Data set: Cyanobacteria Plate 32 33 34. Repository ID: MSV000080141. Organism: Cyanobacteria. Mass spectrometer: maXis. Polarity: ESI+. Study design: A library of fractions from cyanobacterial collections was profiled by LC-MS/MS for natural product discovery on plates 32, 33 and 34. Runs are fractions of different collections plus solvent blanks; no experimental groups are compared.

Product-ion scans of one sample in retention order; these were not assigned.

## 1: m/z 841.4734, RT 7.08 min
Peak m/z	Relative intensity
115.075	0.04
481.264	0.02
508.322	0.04
572.347	0.04
611.340	0.02
687.413	0.03
725.405	0.02
838.547	0.02
841.473	1.00

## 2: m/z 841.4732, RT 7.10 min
Peak m/z	Relative intensity
116.079	0.03
229.147	0.02
508.325	0.06
509.323	0.02
686.417	0.02
709.403	0.02
822.448	0.03
839.431	0.02
841.474	1.00

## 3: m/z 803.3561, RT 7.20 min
Peak m/z	Relative intensity
115.075	0.10
185.107	0.05
190.133	0.05
194.116	0.08
228.160	0.05
234.111	0.16
297.217	0.08
325.197	0.08
366.063	0.07
368.064	0.08
372.294	0.07
448.335	0.06
504.267	0.05
686.432	0.07
690.272	0.46
691.271	0.17
692.267	0.37
693.270	0.07
783.371	0.14
784.375	0.07
801.435	0.06
803.355	1.00

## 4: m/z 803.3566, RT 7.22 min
Peak m/z	Relative intensity
115.075	0.08
229.143	0.07
234.111	0.06
366.062	0.07
368.059	0.09
376.318	0.05
504.271	0.05
690.275	0.40
691.278	0.15
692.272	0.29
693.269	0.07
783.369	0.09
784.377	0.06
800.490	0.07
803.356	1.00

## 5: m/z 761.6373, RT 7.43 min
Peak m/z	Relative intensity
164.103	0.02
178.120	0.02
221.175	0.03
250.177	0.03
262.178	0.23
263.180	0.03
276.193	0.03
374.303	0.03
392.313	1.00
393.317	0.20
394.319	0.04

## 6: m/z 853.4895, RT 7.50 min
Peak m/z	Relative intensity
262.178	0.04
374.298	0.05
392.316	0.11
393.315	0.04
486.357	0.04
853.491	1.00

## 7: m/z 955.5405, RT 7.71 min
Peak m/z	Relative intensity
115.075	0.04
211.138	0.03
229.150	0.02
374.300	0.04
603.387	0.03
802.483	0.03
839.509	0.03
903.415	0.03
952.591	0.05
955.542	1.00

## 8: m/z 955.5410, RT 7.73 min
Peak m/z	Relative intensity
115.079	0.09
229.139	0.04
233.057	0.03
374.302	0.04
375.307	0.03
903.415	0.03
951.590	0.04
953.541	0.04
955.542	1.00

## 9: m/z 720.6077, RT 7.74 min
Peak m/z	Relative intensity
257.275	0.02
352.319	0.06
369.297	0.12
370.303	0.02
374.303	1.00
375.308	0.20
376.308	0.03

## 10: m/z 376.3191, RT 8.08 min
Peak m/z	Relative intensity
339.282	0.02
374.211	0.04
374.302	0.17
374.378	0.03
374.678	0.03
376.319	1.00

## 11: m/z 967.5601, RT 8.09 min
Peak m/z	Relative intensity
115.077	0.07
135.079	0.04
238.158	0.05
964.514	0.04
967.560	1.00

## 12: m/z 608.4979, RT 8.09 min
Peak m/z	Relative intensity
134.093	0.04
190.122	0.08
220.150	0.09
282.280	0.20
304.261	1.00
305.264	0.20
306.267	0.05
325.268	0.08
327.226	0.42
328.233	0.08
345.237	0.05
376.324	0.08

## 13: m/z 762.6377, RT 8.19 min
Peak m/z	Relative intensity
254.099	0.03
304.261	0.07
305.269	0.04
481.367	1.00
482.368	0.45
483.369	0.11
499.368	0.02
759.474	0.02
760.446	0.02

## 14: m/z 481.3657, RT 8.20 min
Peak m/z	Relative intensity
390.308	0.04
481.367	1.00

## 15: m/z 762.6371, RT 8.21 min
Peak m/z	Relative intensity
304.262	0.09
376.319	0.04
481.365	1.00
482.370	0.39
482.455	0.07
483.374	0.16
759.505	0.04

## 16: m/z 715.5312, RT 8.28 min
Peak m/z	Relative intensity
129.128	0.04
241.122	0.07
376.327	0.05
411.365	0.06
713.483	0.05
715.533	1.00

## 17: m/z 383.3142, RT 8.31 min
Peak m/z	Relative intensity
105.068	0.03
282.281	0.02
304.261	0.14
305.264	0.03
383.314	1.00

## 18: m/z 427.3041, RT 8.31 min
Peak m/z	Relative intensity
121.099	0.08
159.122	0.05
213.125	0.08
213.161	0.06
251.180	0.05
393.354	0.17
407.330	0.06
411.371	0.07
425.304	0.11
427.302	1.00

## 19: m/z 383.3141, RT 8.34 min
Peak m/z	Relative intensity
304.260	0.13
305.261	0.05
383.314	1.00

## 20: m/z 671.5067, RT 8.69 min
Peak m/z	Relative intensity
117.071	0.01
134.093	0.02
206.156	0.02
352.236	0.01
467.109	0.02
651.390	0.01
668.413	0.02
668.503	0.02
669.394	0.02
669.436	0.01
671.506	1.00

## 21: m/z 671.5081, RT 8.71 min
Peak m/z	Relative intensity
190.118	0.01
337.101	0.01
668.440	0.01
669.432	0.01
671.508	1.00

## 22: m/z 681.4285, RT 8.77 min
Peak m/z	Relative intensity
172.096	0.34
173.099	0.13
252.129	0.06
254.100	0.42
255.103	0.07
368.321	0.12
390.300	0.17
391.299	0.07
450.320	1.00
451.320	0.36
679.383	0.05
679.476	0.07

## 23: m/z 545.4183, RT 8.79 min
Peak m/z	Relative intensity
134.098	0.11
135.119	0.08
172.090	0.05
368.317	0.05
473.198	0.08
476.223	0.13
503.241	0.06
521.239	0.06
530.455	0.11
545.417	1.00

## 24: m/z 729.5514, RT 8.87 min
Peak m/z	Relative intensity
390.300	0.01
450.318	0.02
729.551	1.00

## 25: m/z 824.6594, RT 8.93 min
Peak m/z	Relative intensity
368.313	0.02
390.298	0.21
391.303	0.07
397.329	1.00
398.332	0.27
399.335	0.04
450.320	0.76
451.322	0.23
452.324	0.03

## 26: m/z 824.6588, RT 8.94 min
Peak m/z	Relative intensity
390.299	0.25
391.301	0.08
397.329	1.00
398.332	0.23
399.334	0.04
450.320	0.72
451.321	0.20
452.327	0.03

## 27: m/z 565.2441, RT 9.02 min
Peak m/z	Relative intensity
163.148	0.03
191.175	0.04
255.107	0.03
265.256	0.05
284.295	0.79
285.295	0.10
405.213	0.04
420.231	0.04
422.242	0.03
434.242	0.05
435.267	0.05
450.297	0.03
452.223	0.09
453.226	0.06
477.261	0.07
479.239	0.04
492.213	0.03
493.253	0.06
503.247	0.12
504.253	0.09
521.254	0.10
522.256	0.04
523.260	0.03
537.252	0.09
538.263	0.06
565.244	1.00

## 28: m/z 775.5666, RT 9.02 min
Peak m/z	Relative intensity
156.139	0.09
200.165	1.00
200.195	0.03
201.169	0.15
284.293	0.03
397.326	0.21
398.331	0.08
399.332	0.07
402.289	0.04
402.339	0.04
469.380	0.06
494.562	0.04
758.540	0.05
759.560	0.07
773.586	0.03
775.570	0.26

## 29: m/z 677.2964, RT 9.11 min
Peak m/z	Relative intensity
179.109	0.05
392.352	0.07
397.331	0.25
398.329	0.08
434.296	0.05
458.216	0.05
459.218	0.07
473.231	0.09
476.254	0.11
486.224	0.10
487.214	0.07
487.256	0.08
501.224	0.06
503.240	0.05
504.248	0.06
513.235	0.09
515.238	0.12
516.257	0.10
531.235	0.19
559.236	0.12
560.236	0.11
560.459	0.07
584.333	0.06
585.342	0.05
591.255	0.15
592.259	0.10
592.352	0.05
659.288	0.12
660.283	0.13
660.346	0.07
675.440	0.09
677.298	1.00

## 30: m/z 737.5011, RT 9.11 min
Peak m/z	Relative intensity
175.107	0.05
195.062	0.07
200.165	0.10
329.187	0.05
450.312	0.07
591.260	0.05
735.501	0.08
737.499	1.00

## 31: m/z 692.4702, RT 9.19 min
Peak m/z	Relative intensity
105.071	0.02
190.121	0.02
200.165	0.07
201.167	0.06
251.153	0.02
385.233	0.05
386.233	0.02
387.262	0.02
673.495	0.02
688.512	0.02
689.488	0.02
690.547	0.02
692.470	1.00

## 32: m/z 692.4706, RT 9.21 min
Peak m/z	Relative intensity
200.164	0.12
201.168	0.05
202.166	0.04
244.094	0.04
284.290	0.02
310.307	0.04
381.300	0.04
385.233	0.10
386.234	0.03
408.250	0.04
672.491	0.03
688.528	0.04
689.561	0.04
690.514	0.03
692.470	1.00

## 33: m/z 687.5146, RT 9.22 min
Peak m/z	Relative intensity
144.102	0.05
156.140	0.05
200.164	1.00
201.167	0.10
202.170	0.02
233.196	0.03
285.083	0.03
341.077	0.05
343.321	0.03
349.105	0.02
391.108	0.05
409.125	0.06
410.123	0.02
670.486	0.15
671.490	0.08
672.500	0.03
685.471	0.02
687.515	0.29

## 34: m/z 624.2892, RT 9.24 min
Peak m/z	Relative intensity
310.309	0.20
311.314	0.32
312.320	0.11
407.227	0.08
421.239	0.07
458.246	0.08
459.219	0.12
460.220	0.08
473.229	0.10
474.233	0.07
474.392	0.06
476.214	0.07
477.231	0.12
485.235	0.07
486.201	0.12
489.232	0.10
499.221	0.07
503.241	0.15
508.280	0.07
514.234	0.12
521.246	0.07
535.268	0.13
536.274	0.08
545.254	1.00
546.258	0.33
547.261	0.14
564.272	0.16
565.269	0.09
573.249	0.32
574.253	0.11
591.254	0.09
605.276	0.20
606.275	0.24
622.026	0.42
622.477	0.06
624.288	0.72

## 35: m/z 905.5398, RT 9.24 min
Peak m/z	Relative intensity
279.186	0.05
317.165	0.07
319.214	0.05
476.317	0.05
611.367	0.07
612.351	0.06
661.296	0.08
901.456	0.05
901.536	0.08
903.559	0.13
905.538	1.00

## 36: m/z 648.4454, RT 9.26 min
Peak m/z	Relative intensity
200.163	0.05
310.315	0.04
319.299	0.03
336.327	0.03
337.109	0.06
347.199	0.03
585.256	0.02
628.465	0.05
645.271	0.03
645.406	0.05
645.495	0.04
646.486	0.04
648.445	1.00

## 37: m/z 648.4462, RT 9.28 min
Peak m/z	Relative intensity
100.073	0.01
114.091	0.01
149.056	0.01
151.134	0.01
156.147	0.01
191.177	0.01
200.165	0.02
201.169	0.01
202.167	0.01
222.148	0.01
223.158	0.01
241.126	0.01
255.143	0.01
266.171	0.01
278.222	0.01
310.312	0.02
311.316	0.01
319.300	0.01
336.326	0.03
337.331	0.01
370.225	0.01
414.248	0.01
475.298	0.01
628.470	0.01
629.475	0.01
645.506	0.01
646.498	0.01
648.447	1.00

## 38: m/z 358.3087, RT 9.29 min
Peak m/z	Relative intensity
358.310	1.00
358.353	0.12

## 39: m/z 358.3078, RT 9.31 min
Peak m/z	Relative intensity
166.064	0.04
358.308	1.00

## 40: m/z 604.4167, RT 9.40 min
Peak m/z	Relative intensity
105.071	0.04
134.096	0.05
153.092	0.06
157.128	0.03
168.060	0.05
219.148	0.06
255.147	0.04
431.273	0.05
492.291	0.04
584.482	0.03
585.451	0.04
604.417	1.00
